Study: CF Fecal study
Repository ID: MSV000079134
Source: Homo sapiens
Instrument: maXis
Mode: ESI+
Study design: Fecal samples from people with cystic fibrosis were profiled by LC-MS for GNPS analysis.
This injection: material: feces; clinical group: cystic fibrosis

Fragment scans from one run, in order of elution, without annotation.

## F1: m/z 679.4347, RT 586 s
strong (>30%): 637.3012 638.3080
medium (5-30%): 122.0272 133.1047 147.1187 165.0895 239.0498 251.0706 337.0259 361.1809 369.1783 370.1814 371.1743 372.1759 373.1721 393.0865 394.0896 469.1145 525.1784 526.1833 581.2404 582.2473 639.3076 640.3140 677.4048 679.4348
weak (<5%): 365.1481 606.9270

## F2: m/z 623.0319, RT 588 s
strong (>30%): 289.9442 329.9574 335.2587 393.9653 475.9906 477.9883 540.0094 558.0109 623.0355
medium (5-30%): 246.9231 247.9345 252.9297 287.9537 291.9401 311.9460 331.9557 349.9602 352.9485 353.9642 354.9422 373.9594 395.9664 411.9809 413.9745 415.9751 416.9531 455.9810 494.0061

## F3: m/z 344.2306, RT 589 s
strong (>30%): 344.2306
medium (5-30%): 109.1002 123.1146 135.1191 139.1109 141.1289 169.1588 183.1381 201.0397 251.2369 279.2314 328.2137 329.2113 341.7339
weak (<5%): 137.1320 147.1154 161.1367 167.1388 183.1721 219.1176 236.8710 252.2360 253.2568 299.0356 299.2591 342.2274

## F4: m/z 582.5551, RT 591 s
strong (>30%): 184.1698 582.5558
medium (5-30%): 185.1719 200.1670 364.3561 382.3697 383.3690 397.3647 439.4415 580.5446

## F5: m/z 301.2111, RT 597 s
strong (>30%): 257.2480 258.2511
medium (5-30%): 118.0947 239.2365 240.2395 241.2428 253.2488 259.2522 275.2567 276.2608 277.2593 301.2125
weak (<5%): 150.1355 154.9750 222.2313 260.2577

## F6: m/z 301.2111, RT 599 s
strong (>30%): 240.2393 257.2467 258.2499
medium (5-30%): 95.0838 239.2350 259.2523 275.2579 276.2589 277.2675 301.2124

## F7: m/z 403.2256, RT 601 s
strong (>30%): 329.1901 403.2276
medium (5-30%): 121.0991 161.0005 175.0217 189.0328 217.0620 311.1819 321.1488 327.1786 330.1907 331.1877 337.1751 355.1831 357.1787 380.1979
weak (<5%): 107.0873 137.0097 163.0017 176.0260 205.0433 215.0836 231.0825 245.0960 317.1423 339.2925 360.1952 378.2025

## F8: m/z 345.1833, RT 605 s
strong (>30%): 299.1785 345.1838
medium (5-30%): 122.9860 137.0005 145.0054 148.9991 159.0203 161.0203 173.0404 187.0561 229.1070 230.0989 243.1154 300.1884 301.1787 327.1756 329.1734

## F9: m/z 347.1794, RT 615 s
strong (>30%): 327.1707 345.1832 347.1827
medium (5-30%): 103.9551 106.9758 130.9926 145.0069 147.0051 148.9995 159.0216 161.0189 163.0149 173.0392 175.0388 177.0401 187.0532 201.0715 203.0678 215.0815 229.1011 231.0981 243.1145 245.1154 299.1793 300.1797 301.1785 329.1711

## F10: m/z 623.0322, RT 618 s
strong (>30%): 331.9548 475.9919 540.0045 558.0164 623.0322
medium (5-30%): 204.9720 229.9856 245.9363 247.9304 269.9359 270.9839 289.9438 309.9680 329.9611 333.9477 351.9582 393.9694 396.9621 411.9832 413.9775 415.9667 433.9817 455.9914 457.9736 477.9875 495.9936 541.0128 559.0110

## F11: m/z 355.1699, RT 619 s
strong (>30%): 355.1698
medium (5-30%): 173.0356 176.9952 182.0003 205.0280 213.0691 295.1509
weak (<5%): 133.0992 134.9871 158.9944 162.9820 163.9907 171.0341 178.0042 180.9953 191.0136 199.0539 201.0521 207.0266 215.0646 219.0434 227.0886 229.0833 245.0635 259.0732 261.0675 295.2780 299.1091

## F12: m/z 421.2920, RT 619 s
strong (>30%): 421.2914
medium (5-30%): 197.0480 219.0337 355.1646 419.2877

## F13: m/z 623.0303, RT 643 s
strong (>30%): 455.9830 540.0080 623.0291
medium (5-30%): 204.9781 245.9372 246.9259 247.9345 257.2123 259.1958 267.9433 269.9400 289.9406 290.9280 291.9431 329.9540 331.9524 349.9738 352.9486 393.9716 413.9789 414.9614 457.9793 475.9917 476.9934 477.9934 479.0013 495.9972 558.0188

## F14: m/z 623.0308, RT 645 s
strong (>30%): 351.9594 393.9712 477.9890 540.0070 558.0139 623.0333
medium (5-30%): 186.9693 269.9367 272.9327 289.9420 309.9465 329.9590 331.9562 333.9472 336.9454 349.9641 354.9299 413.9761 415.9670 416.9514 455.9874 457.9808 475.9953 478.9854 620.8953

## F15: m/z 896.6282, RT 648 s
strong (>30%): 282.2787 554.5123 572.5233 573.5260
medium (5-30%): 264.2680 272.2617 300.2904 536.5006 555.5143 574.5301 896.6269
weak (<5%): 237.2220 252.2674 265.2564 273.2625 280.2639 283.2827 296.2851 301.2910 314.2660 318.2997 344.2919 518.4919 537.5113 538.5139 575.5391 734.5778 735.5823

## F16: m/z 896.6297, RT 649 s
strong (>30%): 554.5122 572.5248 573.5276
medium (5-30%): 264.2694 265.2555 272.2582 282.2799 300.2914 536.5014 555.5172 574.5303 896.6305
weak (<5%): 165.0918 247.2414 252.2686 283.2820 284.2865 301.2934 318.2997 344.2883 506.4946 518.4941 519.4922 537.5044 556.5216 575.5309 734.5832 735.5799

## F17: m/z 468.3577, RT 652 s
strong (>30%): 468.3575
weak (<5%): 165.0914 166.0965 186.0647 187.0725 254.2831 305.2816 306.2873 426.3488 466.5302

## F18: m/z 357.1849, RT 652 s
strong (>30%): 357.1851
medium (5-30%): 130.9971 145.0068 150.0045 159.0224 161.0020 163.9874 167.9810 173.0054 173.0379 175.0339 177.0005 180.9964 187.0541 190.0552 191.0125 193.0090 205.0282 211.0407 217.0837 219.0429 241.1043 245.0583 295.1485 297.1642 299.1613
weak (<5%): 259.0684 332.3021

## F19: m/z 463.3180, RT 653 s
strong (>30%): 463.3182
medium (5-30%): 165.0899
weak (<5%): 166.0930 168.0380 199.0009 341.1969 360.1907 429.3679

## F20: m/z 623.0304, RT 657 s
strong (>30%): 331.9550 393.9697 413.9771 455.9863 477.9865 540.0082 623.0319
medium (5-30%): 127.9888 206.9671 212.9149 245.9401 247.9356 269.9364 269.9970 287.9487 290.9272 291.9427 311.9497 332.9397 333.9442 351.9531 371.9703 373.9643 397.3804 415.9721 457.9804 475.9906 558.0191

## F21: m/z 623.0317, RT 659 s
strong (>30%): 475.9939 477.9912 540.0035 623.0309
medium (5-30%): 207.9842 245.9385 287.9456 288.9289 289.9463 290.9309 292.9238 331.9539 333.9480 351.9630 352.0212 353.9554 391.9727 393.9669 413.9795 414.9690 415.9741 455.9875 456.9916 457.9860 540.9781 541.0140 558.0156 559.0226

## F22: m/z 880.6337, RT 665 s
strong (>30%): 282.2786 300.2897 538.5191 554.5126 555.5170 556.5275 557.5333
medium (5-30%): 121.0991 256.2667 257.2628 264.2677 265.2660 272.2605 273.2635 284.2857 298.2707 301.2921 318.3016 319.3033 520.5098 521.5148 536.5009 537.5023 539.5179 540.5256 558.5359 880.6243
weak (<5%): 247.2502

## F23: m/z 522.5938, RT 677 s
strong (>30%): 522.5930
weak (<5%): 268.2964

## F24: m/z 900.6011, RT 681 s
strong (>30%): 900.6006

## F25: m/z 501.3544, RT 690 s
strong (>30%): 501.3540
medium (5-30%): 375.2866

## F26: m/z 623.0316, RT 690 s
strong (>30%): 331.9499 455.9895 475.9937 477.9879 540.0056 558.0168 623.0300
medium (5-30%): 125.9932 168.0009 191.9591 242.2875 245.9378 287.9488 289.9425 290.9312 311.9468 329.9618 332.9412 351.9598 393.9700 395.9681 411.9848 415.9697 433.9789 457.9792 476.9951 541.0082 620.4833

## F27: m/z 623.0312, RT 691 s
strong (>30%): 373.9645 393.9711 455.9862 457.9885 475.9894 540.0069 558.0139 623.0306
medium (5-30%): 269.9337 272.9343 287.9459 289.9504 290.9395 291.9349 292.9225 309.9537 331.9493 333.9516 349.9669 351.9662 394.9729 411.9762 413.9785 415.9781 477.9896 541.0112 602.0126 620.3664

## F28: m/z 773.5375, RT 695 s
strong (>30%): 773.5356
medium (5-30%): 487.2842 515.3140 516.3262 769.6667 771.5211
weak (<5%): 198.9899 488.2935

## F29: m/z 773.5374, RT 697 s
strong (>30%): 773.5387
medium (5-30%): 313.2766 314.2792 487.2845 515.3147 772.0173
weak (<5%): 681.4894

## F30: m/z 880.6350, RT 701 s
strong (>30%): 284.2951 538.5179 539.5215 556.5305 557.5328
medium (5-30%): 266.2865 272.2581 273.2604 285.3000 302.3073 520.5073 540.5257 558.5328 718.5842 880.6371
weak (<5%): 97.0278 240.2675 254.2472 254.2823 267.2891 521.5051 522.5104 539.6454 541.5216 556.0458 559.5417 719.5797 862.6173

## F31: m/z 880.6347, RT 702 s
strong (>30%): 538.5183 556.5285 557.5342
medium (5-30%): 266.2855 272.2586 284.2956 285.2986 302.3051 520.5125 521.5101 539.5227 558.5339 718.5742
weak (<5%): 163.1497 254.2439 264.2668 267.2906 303.3000 540.5260 556.6217 559.5250 719.5784 880.6411

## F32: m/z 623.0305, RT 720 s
strong (>30%): 415.9735 540.0069 623.0276
medium (5-30%): 265.9412 271.0680 274.9337 290.9324 331.9591 351.9562 373.9710 393.9694 411.9717 413.9724 414.9721 475.9952 477.9868 478.9886 520.0024 541.0026 558.0156 620.3635 621.4019

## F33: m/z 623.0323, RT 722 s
strong (>30%): 393.9745 475.9917 540.0065 558.0128 623.0326
medium (5-30%): 125.9908 137.0045 186.9670 226.9759 230.9306 274.9414 289.9444 292.9197 311.9498 329.9586 331.9606 351.9555 352.9478 353.9514 354.9286 373.9745 413.9783 455.9864 457.9785 477.9914 496.0015

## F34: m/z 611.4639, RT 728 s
strong (>30%): 611.4648
medium (5-30%): 319.2226 320.2258 609.2844 609.4427
weak (<5%): 135.1166

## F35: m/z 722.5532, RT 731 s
strong (>30%): 722.5512
medium (5-30%): 318.2084

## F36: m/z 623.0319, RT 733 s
strong (>30%): 331.9519 395.9713 413.9737 415.9722 477.9889 540.0072 558.0193 623.0308
medium (5-30%): 271.9386 290.9318 294.2406 373.9624 393.9631 394.9862 475.9931 619.3829 620.3688

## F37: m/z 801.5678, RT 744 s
strong (>30%): 801.5677
medium (5-30%): 137.1060 138.1011 314.2775 487.2908 515.3154
weak (<5%): 313.2700 516.3254

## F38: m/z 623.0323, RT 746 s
strong (>30%): 393.9735 540.0047 623.0376
medium (5-30%): 142.9356 193.1444 269.9412 287.9438 338.2713 415.9715 477.9931 558.0190 580.2524 601.5126 619.5300 620.4517 620.5389 621.3811

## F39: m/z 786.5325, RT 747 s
strong (>30%): 124.0871
medium (5-30%): 123.0925 125.0872
weak (<5%): 126.0807

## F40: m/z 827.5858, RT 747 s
strong (>30%): 487.2862 827.5870
medium (5-30%): 165.1141 166.0981 167.1011 285.2440 286.2473 488.2949 825.3782
weak (<5%): 124.0878 304.2547 685.4332

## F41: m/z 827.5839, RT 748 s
strong (>30%): 166.0974 827.5850
medium (5-30%): 165.1128 167.1019 487.2858 488.2889 663.4994 685.4664
weak (<5%): 121.1002 177.1145

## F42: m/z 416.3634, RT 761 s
strong (>30%): 151.0755 416.3646
medium (5-30%): 122.0738 150.0650 152.0781 173.0978 191.1079 192.1060 206.1240
weak (<5%): 135.0796 149.1019 205.1221

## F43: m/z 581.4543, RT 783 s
strong (>30%): 265.2525 283.2638
medium (5-30%): 135.1204 139.1120 151.1453 153.1254 247.2431 266.2583 284.2617 301.2118 530.5040 547.5119
weak (<5%): 97.1031 143.1079 149.1327 157.1261 167.1444 171.1393 177.1628 181.1585 185.1526 191.1822 195.1729 227.2001 248.2421 303.2288 304.2356 529.5010

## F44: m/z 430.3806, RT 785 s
strong (>30%): 165.0918 430.3808
medium (5-30%): 136.0901 137.0951 149.0951 164.0840 166.0958 177.0910 205.1245
weak (<5%): 107.0854 109.1017 111.1138 117.0691 121.0654 122.0769 135.0794 151.0779 152.0848 159.1175 163.1120 167.1013 191.1101 192.1094 219.1402 233.1527 247.1655 261.1833 303.2421

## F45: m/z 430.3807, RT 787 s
strong (>30%): 165.0918 430.3800
medium (5-30%): 137.0964 164.0844 166.0948 177.0913 205.1242
weak (<5%): 95.0833 103.0537 111.1145 119.0855 121.0636 122.0715 135.0803 136.0886 138.0995 149.0972 152.0833 159.1193 163.0746 163.1115 173.0954 175.1128 190.0976 191.1063 192.1172 233.1558 359.2982

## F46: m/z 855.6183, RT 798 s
strong (>30%): 855.6185
medium (5-30%): 313.2725 515.3193 516.3240
weak (<5%): 314.2757 331.2834 517.3256 693.5952 764.5768 852.5388 853.5383

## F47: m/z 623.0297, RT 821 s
strong (>30%): 289.9410 393.9761 540.0035 558.0207 623.0295
medium (5-30%): 125.9906 133.0852 133.1033 245.9388 247.9412 248.9711 254.9178 267.9442 269.9402 274.9416 285.9525 287.9500 311.9404 331.9579 333.9500 373.9630 391.9724 413.9764 415.9752 455.9861 457.9890 475.9970 477.9940

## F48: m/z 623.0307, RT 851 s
strong (>30%): 331.9532 393.9701 413.9753 415.9706 455.9882 475.9914 477.9891 540.0051 558.0149 623.0311
medium (5-30%): 125.9915 206.9742 227.9271 247.9322 269.9366 274.9290 287.9489 289.9423 290.9280 309.9550 329.9580 351.9605 391.9707 394.9661 395.9657 457.9855 478.9797 541.0062

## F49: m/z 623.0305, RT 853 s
strong (>30%): 331.9540 393.9701 413.9752 455.9880 475.9929 477.9880 540.0067 558.0151 623.0289
medium (5-30%): 228.9747 247.9312 269.9384 274.9337 287.9513 289.9394 290.9255 292.9202 329.9599 349.9635 351.9613 352.9539 353.9605 373.9650 414.9690 415.9726 541.0021 559.0151 602.0235

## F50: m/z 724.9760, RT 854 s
strong (>30%): 701.9617 703.9579 724.9759
medium (5-30%): 433.8946 540.9855 560.9926 562.0167 573.9255 582.0165 583.0117 600.9300 602.0289 619.9261 637.9426 663.9423 681.9498 683.9492 702.9586 711.9512 713.9403

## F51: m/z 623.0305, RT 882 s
strong (>30%): 393.9690 477.9871 540.0049 623.0319
medium (5-30%): 247.9324 267.9396 269.9375 274.9323 287.9442 289.9443 290.9256 291.9399 311.9432 331.9554 333.9496 351.9599 353.9533 354.9370 373.9637 395.9681 413.9748 415.9727 455.9840 457.9807 475.9963 476.9868 541.0042 558.0129

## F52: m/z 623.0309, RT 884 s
strong (>30%): 331.9537 393.9732 413.9762 455.9852 475.9951 477.9890 540.0065 558.0153 623.0311
medium (5-30%): 125.9909 186.9598 208.9670 267.9393 289.9443 290.9262 291.9375 309.9467 311.9467 329.9636 333.9548 349.9633 351.9600 352.9438 371.9578 415.9726 457.9810 477.0012 541.0047
